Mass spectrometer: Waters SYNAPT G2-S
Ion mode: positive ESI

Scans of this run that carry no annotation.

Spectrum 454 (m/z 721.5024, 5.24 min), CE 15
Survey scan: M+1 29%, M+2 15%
Very strong, 60-100% at m/z 178.8700	466.3897	652.0850.
Strong, 25-60% at m/z 153.0921	200.1119	361.8793	369.0570	397.9743	488.8920	508.3518	512.2753	571.2717	579.5180	598.7620	623.5227	667.4636	687.3030	705.2137.

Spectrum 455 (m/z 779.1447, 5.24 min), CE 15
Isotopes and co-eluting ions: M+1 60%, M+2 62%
Very strong, 60-100% at m/z 779.1369	779.1528.
Medium, 5-25% at m/z 109.1010	199.1664	324.9041	358.1536	361.0566	430.3734	485.3721	496.6826	507.4420	521.4465	660.8775	727.2905	738.4610	750.7131	753.7996	756.1071.

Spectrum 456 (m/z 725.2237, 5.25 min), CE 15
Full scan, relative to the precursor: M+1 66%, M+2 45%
Very strong, 60-100% at m/z 209.8481.
Medium, 5-25% at m/z 176.8739	179.0370	188.1127	266.9960	400.1078	502.0625	506.2121	511.3919	527.0190	545.3472	549.9868	583.2709	592.2366	643.0484	673.7350	685.4354	708.7106.

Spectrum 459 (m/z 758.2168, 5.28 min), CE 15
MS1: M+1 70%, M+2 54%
Very strong, 60-100% at m/z 281.0503.
Strong, 25-60% at m/z 147.0657	221.0846	282.0510	341.0163.
Medium, 5-25% at m/z 207.0330	266.9990	283.0465	326.9645	327.9667	342.0160	343.0128	355.0675	415.0333	429.0873	503.1053	758.2072	758.2201.

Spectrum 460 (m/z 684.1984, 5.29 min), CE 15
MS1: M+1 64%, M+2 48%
Very strong, 60-100% at m/z 341.0161	429.0863.
Strong, 25-60% at m/z 207.0315	221.0839	266.9995	281.0494	342.0155	355.0674	430.0866.
Medium, 5-25% at m/z 147.0661	222.0840	324.9847	343.0142	356.0681	357.0668	400.9817	431.0843	684.1982.

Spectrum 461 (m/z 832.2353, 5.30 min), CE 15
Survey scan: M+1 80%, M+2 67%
Very strong, 60-100% at m/z 281.0499	355.0688.
Strong, 25-60% at m/z 221.0827	356.0687.
Medium, 5-25% at m/z 147.0667	207.0310	222.0839	266.9941	267.0005	282.0492	282.0550	326.9641	341.0169	342.0168	357.0660	400.9820	429.0894	832.2370.

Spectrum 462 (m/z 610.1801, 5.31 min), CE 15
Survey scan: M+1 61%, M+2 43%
Very strong, 60-100% at m/z 355.0681.
Strong, 25-60% at m/z 221.0851	266.9987	281.0472	357.0648	400.9832.
Medium, 5-25% at m/z 147.0653	149.0459	250.9667	267.9989	268.9988	282.0486	326.9674	356.0685	402.9760	415.0329	417.0299	610.1785.

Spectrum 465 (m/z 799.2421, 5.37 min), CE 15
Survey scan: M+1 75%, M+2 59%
Very strong, 60-100% at m/z 142.1226	244.9754	311.0856	381.3037	513.2014	524.0952	584.5659	595.2695	602.2159	618.3669	664.4831	718.6821	726.0090	772.6360.
Strong, 25-60% at m/z 276.9540	645.1949	701.9698	785.4547.

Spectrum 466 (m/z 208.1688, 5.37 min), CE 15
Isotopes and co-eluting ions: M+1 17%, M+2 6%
Very strong, 60-100% at m/z 193.1451	208.1681.
Strong, 25-60% at m/z 177.1100	192.1375.
Medium, 5-25% at m/z 146.0997	162.0909	165.1134	176.1066	177.1181	178.1220	206.0627.
Weak, 0-5% at m/z 130.9566	150.0863	150.1036	163.0949	176.1015	178.1293	191.1147.

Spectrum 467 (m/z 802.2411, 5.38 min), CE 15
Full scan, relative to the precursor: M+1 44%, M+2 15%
Very strong, 60-100% at m/z 533.7802.
Medium, 5-25% at m/z 223.1268	282.8381	544.6259	599.8748	633.4349	669.9803	723.4595	741.0822	774.6550	794.4708.
Weak, 0-5% at m/z 350.0988	419.3766	452.1091	496.4669	632.5921	666.3987	727.3978.

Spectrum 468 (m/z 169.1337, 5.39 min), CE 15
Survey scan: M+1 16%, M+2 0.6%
Very strong, 60-100% at m/z 131.0182	158.1049	169.1363.
Strong, 25-60% at m/z 111.0940	129.8907	141.0584.

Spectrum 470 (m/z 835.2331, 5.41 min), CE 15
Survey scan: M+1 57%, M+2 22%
Very strong, 60-100% at m/z 281.0486	355.0678	356.0690.
Strong, 25-60% at m/z 221.0822	282.0532	283.0470	341.0160	342.0164	357.0657	358.0641	431.0846	442.1032	835.2451.
Medium, 5-25% at m/z 149.0449	221.0875	267.9984	326.9615	835.2265.

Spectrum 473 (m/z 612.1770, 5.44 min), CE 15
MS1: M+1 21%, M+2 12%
Very strong, 60-100% at m/z 221.0874	356.0699	357.0678.
Strong, 25-60% at m/z 281.0490	282.0508	283.0490	355.0641	355.0721	358.0666	401.9839.
Medium, 5-25% at m/z 149.0456	205.0508	265.0146	267.0048	267.9966	281.0435	402.9755	416.0277.

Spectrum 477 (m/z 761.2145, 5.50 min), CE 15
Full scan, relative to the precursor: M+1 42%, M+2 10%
Very strong, 60-100% at m/z 281.0498	283.0477.
Strong, 25-60% at m/z 207.0310	282.0513	327.9632	341.0138	343.0138	417.0325	761.2154.
Medium, 5-25% at m/z 147.0639	149.0452	150.0445	221.0854	284.0452	342.0155	357.0641	361.0284	430.0832.

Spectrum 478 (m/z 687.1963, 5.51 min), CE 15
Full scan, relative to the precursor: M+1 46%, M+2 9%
Very strong, 60-100% at m/z 341.0151	342.0190	343.0159	355.0679	357.0676	430.0843	431.0891.
Strong, 25-60% at m/z 149.0449	207.0306	221.0854	222.0837	266.9951	283.0514	324.9864	356.0647	431.0780	432.0846	687.1956.

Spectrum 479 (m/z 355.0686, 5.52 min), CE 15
Very strong, 60-100% at m/z 250.9685.
Strong, 25-60% at m/z 119.0881	184.1132	187.1469	210.9863	266.9965	279.0422	285.0132	324.9908	341.0139.
Medium, 5-25% at m/z 131.0472	192.1382	216.8582	251.9695	269.0001	284.1973	339.1841	342.0121.

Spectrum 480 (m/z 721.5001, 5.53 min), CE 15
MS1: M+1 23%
Very strong, 60-100% at m/z 454.0898	643.1871	707.3955	721.4967.
Strong, 25-60% at m/z 112.8988	133.1011	428.1043	439.9561	490.3792	533.2175	533.2528	584.6232	590.6229	606.8531	624.2616	630.0660	636.2252	660.5225.

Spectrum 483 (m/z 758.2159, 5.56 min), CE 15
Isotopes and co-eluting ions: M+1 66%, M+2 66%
Very strong, 60-100% at m/z 281.0495.
Strong, 25-60% at m/z 221.0838	282.0510	341.0152.
Medium, 5-25% at m/z 147.0651	149.0436	207.0318	266.9959	283.0445	326.9624	342.0167	343.0144	355.0690	415.0329	429.0854	430.0859	503.1060	758.2171.

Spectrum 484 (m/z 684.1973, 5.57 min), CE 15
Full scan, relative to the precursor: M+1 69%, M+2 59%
Very strong, 60-100% at m/z 341.0158.
Strong, 25-60% at m/z 207.0310	221.0837	281.0498	342.0167	355.0681	429.0852.
Medium, 5-25% at m/z 147.0659	208.0336	244.8768	266.9988	324.9854	343.0122	356.0697	400.9836	430.0834	431.0831	684.1993.

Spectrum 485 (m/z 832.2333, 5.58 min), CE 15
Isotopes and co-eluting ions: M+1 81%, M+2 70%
Very strong, 60-100% at m/z 355.0676.
Strong, 25-60% at m/z 281.0497	341.0157	356.0663	832.2347.
Medium, 5-25% at m/z 147.0663	207.0317	221.0827	221.0876	222.0893	266.9979	282.0483	282.0548	283.0478	326.9658	342.0178	357.0607	357.0709.

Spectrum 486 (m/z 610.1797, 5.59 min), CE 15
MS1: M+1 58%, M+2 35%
Very strong, 60-100% at m/z 355.0680.
Strong, 25-60% at m/z 221.0843	266.9991	356.0695.
Medium, 5-25% at m/z 147.0651	222.0828	223.0824	266.9936	281.0472	281.0540	282.0533	326.9659	357.0680	358.0636	400.9844	401.9848	417.0309	610.1782.

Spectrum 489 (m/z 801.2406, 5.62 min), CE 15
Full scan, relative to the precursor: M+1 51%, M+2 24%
Very strong, 60-100% at m/z 786.0810.
Strong, 25-60% at m/z 176.8716	356.7646	363.1756	398.6655	498.2853	515.9984	556.0185	590.7452	614.6931	632.2148	655.0842	665.3956	703.1944	704.3240	758.0912	772.0746	780.6337.

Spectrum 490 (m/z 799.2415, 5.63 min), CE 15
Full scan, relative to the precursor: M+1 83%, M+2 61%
Very strong, 60-100% at m/z 521.4649	526.2943	529.5449	531.4161	570.3467	707.0584	758.5383	772.6268.
Strong, 25-60% at m/z 176.8764	399.0028	405.8545	408.6949	435.1718	490.3898	498.7078	521.3290	556.7001	675.6120.

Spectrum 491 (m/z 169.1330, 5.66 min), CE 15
Very strong, 60-100% at m/z 109.0784	169.1353.

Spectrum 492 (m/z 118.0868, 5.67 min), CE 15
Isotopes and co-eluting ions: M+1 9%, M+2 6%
Very strong, 60-100% at m/z 118.0880.

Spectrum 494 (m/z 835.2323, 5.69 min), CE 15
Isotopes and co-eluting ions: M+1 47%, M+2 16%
Very strong, 60-100% at m/z 221.0840	281.0508	341.0178	355.0686	356.0674	357.0652.
Strong, 25-60% at m/z 207.0330	266.9993	267.9977	282.0473	283.0503	328.9659	357.0746	358.0681	814.4280	835.2392.
Medium, 5-25% at m/z 222.0870	223.0807.

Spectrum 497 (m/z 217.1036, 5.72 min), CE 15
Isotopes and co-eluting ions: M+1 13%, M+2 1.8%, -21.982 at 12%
Very strong, 60-100% at m/z 217.1037.
Strong, 25-60% at m/z 117.0467	149.1286	158.0956	190.1203	202.0927	207.0760.
Medium, 5-25% at m/z 103.0600	105.0711	111.8486	115.0540	117.0547	119.0849	128.0614	137.0810	148.1112	160.1117	201.1141.

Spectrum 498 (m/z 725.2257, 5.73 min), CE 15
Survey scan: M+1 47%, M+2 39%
Very strong, 60-100% at m/z 129.1074	263.1053	281.0495	589.4279	620.3987	628.9525	650.2878	691.5707	698.8705	708.4829.
Strong, 25-60% at m/z 299.1589	440.3322	523.4567	533.1367	534.2641	546.2206	680.7001	706.3943.

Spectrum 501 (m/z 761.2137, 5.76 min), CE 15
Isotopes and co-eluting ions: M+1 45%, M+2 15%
Very strong, 60-100% at m/z 221.0826	281.0493	282.0511	283.0453.
Strong, 25-60% at m/z 284.0479	341.0153	342.0168	343.0155	505.1073	761.2104.
Medium, 5-25% at m/z 147.0665	208.0361	209.0293	222.0850	328.9644	355.0697	357.0638	430.0886.

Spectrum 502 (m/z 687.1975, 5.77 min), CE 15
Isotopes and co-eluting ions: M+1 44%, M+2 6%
Very strong, 60-100% at m/z 221.0844	342.0161	343.0203	431.0814.
Strong, 25-60% at m/z 207.0337	222.0864	266.9987	268.9950	281.0502	326.9868	341.0185	343.0109	355.0681	357.0729	402.9782	429.0843	430.0883	432.0841.

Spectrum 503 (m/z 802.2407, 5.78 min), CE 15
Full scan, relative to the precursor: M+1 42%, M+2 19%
Very strong, 60-100% at m/z 426.2732	640.7427	691.2473	769.1235	795.9670.
Strong, 25-60% at m/z 134.0513	160.9042	211.0592	409.1738	429.4889	496.7089	523.7682	567.8168	570.3243	576.2640	665.4227	689.3607	748.8508.

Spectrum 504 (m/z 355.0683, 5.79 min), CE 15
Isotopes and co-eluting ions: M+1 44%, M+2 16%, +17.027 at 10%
Very strong, 60-100% at m/z 175.1221	181.1696	226.1244	256.1342	267.0299	324.1646	324.9800	325.3272	326.9963.
Strong, 25-60% at m/z 153.1380	161.1263	162.1321	179.0259	183.0979	198.1265	268.0024	281.1651	320.1954.

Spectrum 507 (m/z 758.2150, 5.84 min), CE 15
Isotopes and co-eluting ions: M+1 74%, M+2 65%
Very strong, 60-100% at m/z 281.0499.
Strong, 25-60% at m/z 207.0315	221.0830	282.0483	341.0172.
Medium, 5-25% at m/z 147.0657	282.0541	283.0466	324.9836	326.9633	342.0182	343.0148	355.0685	415.0346	429.0859	430.0860	503.1027	758.2136.

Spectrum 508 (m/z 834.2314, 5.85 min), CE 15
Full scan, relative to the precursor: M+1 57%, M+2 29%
Very strong, 60-100% at m/z 281.0491	355.0686	356.0693.
Strong, 25-60% at m/z 221.0832	222.0846	266.9963	282.0513	283.0477	341.0140	357.0638	362.0557.
Medium, 5-25% at m/z 207.0318	267.0029	267.9979	342.0161	343.0137	358.0633	834.2358.

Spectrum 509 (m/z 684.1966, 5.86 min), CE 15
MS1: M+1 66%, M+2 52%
Very strong, 60-100% at m/z 341.0165.
Strong, 25-60% at m/z 207.0311	221.0831	281.0484	342.0154	355.0682	429.0854.
Medium, 5-25% at m/z 147.0656	208.0288	222.0862	267.0001	324.9858	343.0150	356.0644	359.0260	400.9824	430.0824	431.0832.

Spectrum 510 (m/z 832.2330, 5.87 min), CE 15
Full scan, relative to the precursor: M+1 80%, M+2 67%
Very strong, 60-100% at m/z 281.0502	355.0677.
Strong, 25-60% at m/z 221.0835	356.0668	832.2336.
Medium, 5-25% at m/z 147.0653	207.0327	266.9971	282.0536	326.9629	341.0157	357.0661	400.9811	415.0337.
Weak, 0-5% at m/z 149.0461	223.0799	342.0165	429.0908.

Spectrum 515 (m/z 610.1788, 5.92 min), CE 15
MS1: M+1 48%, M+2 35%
Very strong, 60-100% at m/z 266.9971	355.0682.
Strong, 25-60% at m/z 221.0851	281.0511.
Medium, 5-25% at m/z 147.0653	149.0445	221.0771	222.0840	251.9681	267.9956	268.0059	282.0504	299.0601	356.0693	357.0619	400.9841	415.0329	610.1808.

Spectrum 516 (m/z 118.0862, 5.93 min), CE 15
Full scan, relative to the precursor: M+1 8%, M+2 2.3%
Very strong, 60-100% at m/z 118.0837	118.0883.

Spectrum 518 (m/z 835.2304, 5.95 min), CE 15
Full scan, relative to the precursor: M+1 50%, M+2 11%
Very strong, 60-100% at m/z 355.0693	357.0673.
Strong, 25-60% at m/z 221.0824	223.0813	268.9960	281.0491	283.0497	356.0731	358.0659.
Medium, 5-25% at m/z 207.0329	222.0817	267.0001	281.0440	282.0533	343.0110	356.0659	402.9810	835.2317.

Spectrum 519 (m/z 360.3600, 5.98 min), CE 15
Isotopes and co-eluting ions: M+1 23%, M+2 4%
Very strong, 60-100% at m/z 268.2996	360.3593.
Medium, 5-25% at m/z 108.0809	149.0242	294.9393.
Weak, 0-5% at m/z 149.0942	205.1800	211.2177	224.9589	242.3072	251.0434	256.0996	269.3102	278.1122	281.8033	302.8438	343.1877	345.2805.

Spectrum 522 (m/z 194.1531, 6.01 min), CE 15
Very strong, 60-100% at m/z 166.1582	194.1512.
Strong, 25-60% at m/z 117.0551	120.0783	121.0619	122.0613	138.0888	151.1320	160.0758	177.1057	179.0832	179.1006.
Medium, 5-25% at m/z 100.9593	109.0897	122.0854	168.1459.

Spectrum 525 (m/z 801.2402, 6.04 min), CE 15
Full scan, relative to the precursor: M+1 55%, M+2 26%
Very strong, 60-100% at m/z 587.3119	633.2178	780.9904.
Strong, 25-60% at m/z 252.0414	448.7174	479.1137	499.0697	535.9985	592.3354	606.0336	632.5804	658.1295	676.3790	677.2000	698.7698	700.0871	730.9375	765.2354.

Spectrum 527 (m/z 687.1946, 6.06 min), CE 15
Very strong, 60-100% at m/z 221.0832	341.0172	343.0135	356.0659	429.0843	430.0823	431.0843.
Strong, 25-60% at m/z 147.0656	207.0279	221.0883	223.0817	266.9960	281.0481	342.0105	357.0659	358.0656	431.0767	687.1984.

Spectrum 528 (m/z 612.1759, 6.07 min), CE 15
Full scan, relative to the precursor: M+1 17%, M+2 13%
Very strong, 60-100% at m/z 266.9967	281.0509	355.0677	356.0658	357.0681.
Strong, 25-60% at m/z 133.0147	147.0656	149.0439	207.0337	221.0820	221.0872	267.9967	268.9926	357.0553	401.9872	402.9742	402.9848	531.0464.

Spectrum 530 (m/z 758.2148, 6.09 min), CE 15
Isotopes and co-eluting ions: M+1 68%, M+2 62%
Very strong, 60-100% at m/z 281.0496.
Strong, 25-60% at m/z 207.0314	221.0832	282.0506	341.0156.
Medium, 5-25% at m/z 147.0651	222.0840	266.9984	283.0456	326.9688	342.0152	343.0106	355.0667	415.0336	429.0872	503.1046	504.1022	758.2144.

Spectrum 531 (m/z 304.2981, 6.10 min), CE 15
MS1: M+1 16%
Very strong, 60-100% at m/z 212.2357	304.2963.
Medium, 5-25% at m/z 110.0871	166.1261	174.1846	204.9838	206.1149	213.2371	213.2416	262.1805	280.1880.
Weak, 0-5% at m/z 115.0531	205.1272	232.0935	246.1467	251.1406	272.1607	279.2228.

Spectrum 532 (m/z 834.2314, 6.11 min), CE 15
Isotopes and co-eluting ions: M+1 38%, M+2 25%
Very strong, 60-100% at m/z 281.0498	355.0683	356.0696.
Strong, 25-60% at m/z 221.0834	282.0510	357.0668	834.2191.
Medium, 5-25% at m/z 147.0646	207.0299	266.9988	283.0438	283.0502	341.0172	343.0118	357.0559	415.0352	416.0331	834.2370.

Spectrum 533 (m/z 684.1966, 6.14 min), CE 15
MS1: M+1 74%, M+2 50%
Very strong, 60-100% at m/z 341.0159.
Strong, 25-60% at m/z 207.0331	221.0833	281.0497	355.0688	429.0844	430.0860.
Medium, 5-25% at m/z 147.0666	149.0443	266.9988	324.9852	342.0141	342.0223	343.0161	356.0709	357.0637	400.9819	684.1987.

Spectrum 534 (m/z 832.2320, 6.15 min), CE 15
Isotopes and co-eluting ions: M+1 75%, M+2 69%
Very strong, 60-100% at m/z 355.0676.
Strong, 25-60% at m/z 221.0841	281.0497	341.0144.
Medium, 5-25% at m/z 147.0639	207.0301	266.9983	282.0487	283.0463	326.9668	342.0148	356.0682	357.0646	400.9832	415.0384	429.0838	504.1040	832.2311.

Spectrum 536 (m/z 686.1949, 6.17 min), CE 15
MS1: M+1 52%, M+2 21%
Very strong, 60-100% at m/z 341.0163	342.0166.
Strong, 25-60% at m/z 207.0311	221.0839	267.9994	343.0136	355.0674	357.0656	429.0897	430.0869.
Medium, 5-25% at m/z 147.0655	223.0802	283.0477	344.0124	356.0674	431.0771	431.0864	686.1999.

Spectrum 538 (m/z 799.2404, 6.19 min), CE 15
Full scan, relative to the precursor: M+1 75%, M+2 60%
Very strong, 60-100% at m/z 118.1247	340.9852	414.2506	533.9214	552.5016	747.3674.
Strong, 25-60% at m/z 154.1224	155.0680	434.7266	493.9935	523.4710	524.4702	529.4014	567.6883	610.0958	717.1699	766.6573	772.6414.

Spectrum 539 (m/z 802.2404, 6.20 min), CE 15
Very strong, 60-100% at m/z 196.8688	251.2174	629.8669	645.6901	745.3903	746.4203	758.0861.
Strong, 25-60% at m/z 214.9631	256.1555	266.9996	283.2654	343.1190	366.9591	396.0899	513.7120	558.8469	590.7257	786.4381.

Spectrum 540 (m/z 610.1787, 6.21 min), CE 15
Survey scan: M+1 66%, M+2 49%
Very strong, 60-100% at m/z 355.0680.
Strong, 25-60% at m/z 147.0662	221.0846	266.9986	281.0482	356.0666.
Medium, 5-25% at m/z 250.9678	268.0011	268.9746	268.9937	281.0574	282.0547	357.0669	400.9853	401.9767	415.0368	416.3623	610.1850.

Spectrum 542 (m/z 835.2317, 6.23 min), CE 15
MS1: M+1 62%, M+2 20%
Very strong, 60-100% at m/z 355.0679.
Strong, 25-60% at m/z 221.0842	281.0488	282.0486	283.0454	343.0111	356.0656	356.0731	357.0670	512.5974	835.2281.
Medium, 5-25% at m/z 207.0304	222.0855	223.0807	267.9981	268.9988	341.0116	358.0638.

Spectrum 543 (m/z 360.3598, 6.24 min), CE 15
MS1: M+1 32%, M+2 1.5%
Very strong, 60-100% at m/z 360.3591.
Strong, 25-60% at m/z 268.2982.
Medium, 5-25% at m/z 114.8939	167.8447	182.1910	186.2207	202.0508	222.8024	268.2906	268.3042	269.3022	269.3071	269.9647	305.1568	314.0807	324.9913	327.9591	357.1764.

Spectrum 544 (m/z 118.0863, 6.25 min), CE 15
Very strong, 60-100% at m/z 108.9595.

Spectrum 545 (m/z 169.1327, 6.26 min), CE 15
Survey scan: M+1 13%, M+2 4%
Very strong, 60-100% at m/z 169.1339.
Strong, 25-60% at m/z 141.0011	146.8411	155.0788	167.0694.

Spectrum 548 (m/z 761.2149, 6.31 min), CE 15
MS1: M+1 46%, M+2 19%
Very strong, 60-100% at m/z 281.0507	283.0468.
Strong, 25-60% at m/z 221.0837	282.0501	341.0155	343.0127	430.0869	505.1010	761.2171.
Medium, 5-25% at m/z 147.0659	222.0835	266.9992	328.9598	344.0198	355.0673	417.0336	429.0882	431.0829.

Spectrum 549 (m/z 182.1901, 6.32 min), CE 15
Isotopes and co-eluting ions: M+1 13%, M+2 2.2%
Very strong, 60-100% at m/z 123.0416	131.0741	138.9856	152.1259	167.0715	182.1931.
Strong, 25-60% at m/z 101.1139	112.1234	117.9601	130.0646	139.9261	158.0998	166.1499.

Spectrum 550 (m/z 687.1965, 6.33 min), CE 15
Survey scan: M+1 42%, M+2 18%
Very strong, 60-100% at m/z 341.0138	343.0135	355.0697	357.0653	687.1906.
Strong, 25-60% at m/z 207.0309	221.0824	266.9962	267.9980	268.9950	342.0153	343.0210	344.0132	358.0669	429.0881	431.0801	431.0887	432.0839.

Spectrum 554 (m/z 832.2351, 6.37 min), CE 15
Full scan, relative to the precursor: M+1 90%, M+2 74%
Very strong, 60-100% at m/z 281.0501	355.0677.
Strong, 25-60% at m/z 221.0835	266.9980	341.0160	356.0697	832.2333.
Medium, 5-25% at m/z 147.0664	207.0324	282.0530	283.0468	326.9640	342.0170	357.0638	400.9818	415.0348	429.0851	430.0908.

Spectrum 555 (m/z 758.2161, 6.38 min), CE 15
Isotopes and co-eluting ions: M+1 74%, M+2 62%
Very strong, 60-100% at m/z 281.0498.
Strong, 25-60% at m/z 221.0841	282.0503	341.0170.
Medium, 5-25% at m/z 147.0658	149.0459	207.0321	266.9977	283.0483	326.9647	342.0165	343.0147	355.0673	415.0339	429.0857	503.1045	504.1024	758.2148.

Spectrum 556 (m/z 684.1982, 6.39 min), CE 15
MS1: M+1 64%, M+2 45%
Very strong, 60-100% at m/z 341.0170.
Strong, 25-60% at m/z 207.0315	221.0837	266.9992	342.0156	355.0689	429.0871	430.0884.
Medium, 5-25% at m/z 147.0654	208.0317	222.0850	267.9980	281.0497	324.9852	343.0155	400.9845	431.0851	684.1959.

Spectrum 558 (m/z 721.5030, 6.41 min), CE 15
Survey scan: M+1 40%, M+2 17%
Very strong, 60-100% at m/z 133.0885	181.0926	227.2040	276.9180	289.1680	289.2325	301.0874	566.2518	589.0510	627.3148	643.2819	661.3586	705.4742	705.5133.
Strong, 25-60% at m/z 256.0908	305.0747	641.4958	688.3141.

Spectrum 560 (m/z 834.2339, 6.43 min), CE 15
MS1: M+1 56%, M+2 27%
Very strong, 60-100% at m/z 221.0847	281.0505	355.0686	356.0691.
Strong, 25-60% at m/z 222.0865	266.9995	341.0172	357.0648	834.2253	834.2421.
Medium, 5-25% at m/z 147.0652	207.0333	267.9992	283.0479	343.0146	357.0760	400.9820	416.0336.

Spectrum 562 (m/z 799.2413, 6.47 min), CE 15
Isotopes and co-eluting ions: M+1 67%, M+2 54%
Very strong, 60-100% at m/z 112.8963	252.1071	622.9806	773.3356.
Strong, 25-60% at m/z 207.0337	254.8251	269.0357	314.1873	357.3826	405.9477	419.2646	456.9171	492.0549	616.5931	634.6092	636.2745	741.7953	755.8943.

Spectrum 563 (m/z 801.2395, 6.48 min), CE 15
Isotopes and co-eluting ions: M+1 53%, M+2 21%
Very strong, 60-100% at m/z 184.0757	339.1805	379.2643	416.7121	423.7350	486.2253	544.3725	574.8759	801.2386.
Strong, 25-60% at m/z 470.0634	505.2903	530.4158	588.3141	665.4243	712.2504	775.6780	790.0374	799.6282.

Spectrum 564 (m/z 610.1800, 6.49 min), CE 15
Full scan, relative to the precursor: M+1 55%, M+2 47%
Very strong, 60-100% at m/z 355.0694.
Strong, 25-60% at m/z 221.0840	266.9977	356.0688.
Medium, 5-25% at m/z 147.0651	149.0464	221.0797	239.0988	250.9647	269.0247	281.0494	281.0575	282.0540	326.9684	327.9660	357.0710	372.0983	610.1784.

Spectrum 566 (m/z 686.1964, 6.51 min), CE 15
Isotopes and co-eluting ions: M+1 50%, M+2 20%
Very strong, 60-100% at m/z 267.0013	341.0174	342.0185	343.0144	356.0714.
Strong, 25-60% at m/z 147.0660	207.0330	208.0312	221.0870	222.0841	267.9958	268.9951	282.0508	355.0687	357.0663	429.0855	430.0901	431.0828.

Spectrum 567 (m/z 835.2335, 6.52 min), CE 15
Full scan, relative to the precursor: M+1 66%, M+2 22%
Very strong, 60-100% at m/z 281.0497	355.0680.
Strong, 25-60% at m/z 221.0831	282.0492	283.0460	356.0692	357.0688	835.2330.
Medium, 5-25% at m/z 147.0652	207.0319	222.0860	223.0810	266.9940	267.9982	268.9944	343.0146	357.0589	358.0707.

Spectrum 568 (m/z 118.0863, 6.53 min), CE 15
Very strong, 60-100% at m/z 109.5907.

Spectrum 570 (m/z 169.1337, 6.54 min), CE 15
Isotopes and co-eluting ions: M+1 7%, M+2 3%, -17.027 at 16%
Very strong, 60-100% at m/z 100.0755	143.0883	169.1370.
Strong, 25-60% at m/z 122.0735.
Medium, 5-25% at m/z 159.8308.

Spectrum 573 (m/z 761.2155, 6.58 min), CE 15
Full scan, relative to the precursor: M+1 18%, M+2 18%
Very strong, 60-100% at m/z 147.0656	281.0509	283.0447	343.0160.
Strong, 25-60% at m/z 207.0306	209.0289	221.0857	222.0839	223.0804	282.0504	283.0555	326.9648	341.0137	342.0155	355.0687	417.0301	693.5740.
Medium, 5-25% at m/z 431.0807.

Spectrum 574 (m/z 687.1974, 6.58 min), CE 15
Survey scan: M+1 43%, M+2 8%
Very strong, 60-100% at m/z 343.0137.
Strong, 25-60% at m/z 147.0640	209.0286	221.0848	222.0843	223.0798	256.7398	266.9986	341.0104	342.0142	430.0826	431.0782	431.0878.
Medium, 5-25% at m/z 221.0794	283.0473	358.0635	401.9839	402.9823.
